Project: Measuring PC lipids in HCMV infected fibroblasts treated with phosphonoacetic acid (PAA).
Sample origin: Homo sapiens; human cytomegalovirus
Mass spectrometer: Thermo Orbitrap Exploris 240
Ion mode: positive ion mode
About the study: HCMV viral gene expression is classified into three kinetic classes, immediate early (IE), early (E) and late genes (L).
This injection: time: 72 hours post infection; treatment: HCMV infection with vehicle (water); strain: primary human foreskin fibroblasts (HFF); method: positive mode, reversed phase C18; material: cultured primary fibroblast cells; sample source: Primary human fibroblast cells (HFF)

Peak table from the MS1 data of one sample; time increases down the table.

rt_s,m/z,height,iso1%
767,512.4155,7.8e4,-
767,886.8228,7.5e4,-
767,467.4936,7.1e4,-
768,972.8950,8.7e5,71
768,836.8068,8.2e5,58
768,430.9135,5.1e5,-
768,878.8536,4.9e5,34
768,920.8998,4.5e5,62
768,1091.8988,3.5e5,96
768,906.8833,3.3e5,71
768,951.7764,2.0e5,61
768,841.7625,1.5e5,-
768,1023.9150,1.3e5,-
768,624.8468,1.1e5,-
768,379.9162,1.1e5,-
768,563.5397,1.0e5,-
768,611.1845,8.4e4,-
769,734.6811,2.8e5,66
769,892.8695,2.3e5,-
769,444.4046,1.1e5,-
769,753.5680,9.7e4,-
769,640.6622,9.0e4,-
770,892.8328,6.4e5,65
770,814.7438,6.2e5,59
770,856.7904,4.9e5,55
770,842.7729,2.8e5,61
770,777.6516,2.6e5,58
770,981.8662,2.0e5,-
770,660.6140,1.3e5,-
770,1064.9594,1.0e5,87
770,626.2820,9.8e4,-
771,828.7592,3.0e5,60
771,799.7077,1.2e5,-
771,687.2013,7.7e4,-
773,862.8218,5.4e5,61
773,946.9163,3.2e5,68
773,415.2725,2.7e5,-
773,904.8693,2.6e5,77
773,932.8999,2.0e5,87
773,918.8849,1.7e5,78
773,867.7773,1.4e5,-
773,912.8367,1.0e5,-
773,596.6087,8.2e4,-
773,700.2540,6.4e4,-
773,251.1642,6.3e4,-
774,764.7276,8.1e5,62
774,806.7745,6.5e5,58
774,727.6362,5.2e5,47
774,792.7595,3.3e5,64
774,743.6103,1.3e5,-
774,968.8638,1.1e5,-
774,226.1996,9.3e4,-
774,923.8048,8.0e4,-
774,872.6505,7.8e4,-
774,1007.8824,6.4e4,-
775,918.8487,4.8e5,81
775,778.7436,4.3e5,53
775,1117.9135,8.0e4,-
775,718.8371,7.0e4,-
776,760.6970,1.1e5,-
776,961.8186,8.8e4,-
776,889.8387,6.6e4,-
777,419.3154,1.0e5,-
777,520.4359,9.8e4,-
777,488.8722,7.9e4,-
778,964.9256,8.8e5,70
778,922.8791,7.7e5,64
778,1026.9421,2.2e5,65
778,885.7879,1.9e5,69
778,798.7119,1.4e5,-
778,422.3264,9.9e4,-
778,558.4515,9.7e4,-
778,906.2593,9.0e4,-
779,950.9068,5.2e5,58
779,936.8949,4.5e5,65
779,944.8638,2.1e5,76
780,956.8636,8.1e5,67
780,1040.9574,3.3e5,72
780,794.7736,1.3e5,-
780,240.2323,1.0e5,-
780,901.7611,8.8e4,-
780,211.1936,8.5e4,-
780,468.3888,8.4e4,-
781,710.6807,2.9e5,-
781,723.5304,2.8e5,-
781,715.6364,1.4e5,-
781,888.8377,1.4e5,-
781,1028.9560,1.4e5,-
781,1024.9268,1.2e5,-
781,962.8219,1.0e5,-
781,591.4363,9.1e4,-
781,972.9322,8.2e4,-
781,443.2197,7.7e4,-
782,911.8035,4.7e5,78
782,446.8877,1.7e5,-
782,752.7279,1.6e5,-
782,1039.9445,8.2e4,-
782,496.4202,8.1e4,-
782,266.2228,7.0e4,-
782,574.4463,6.8e4,-
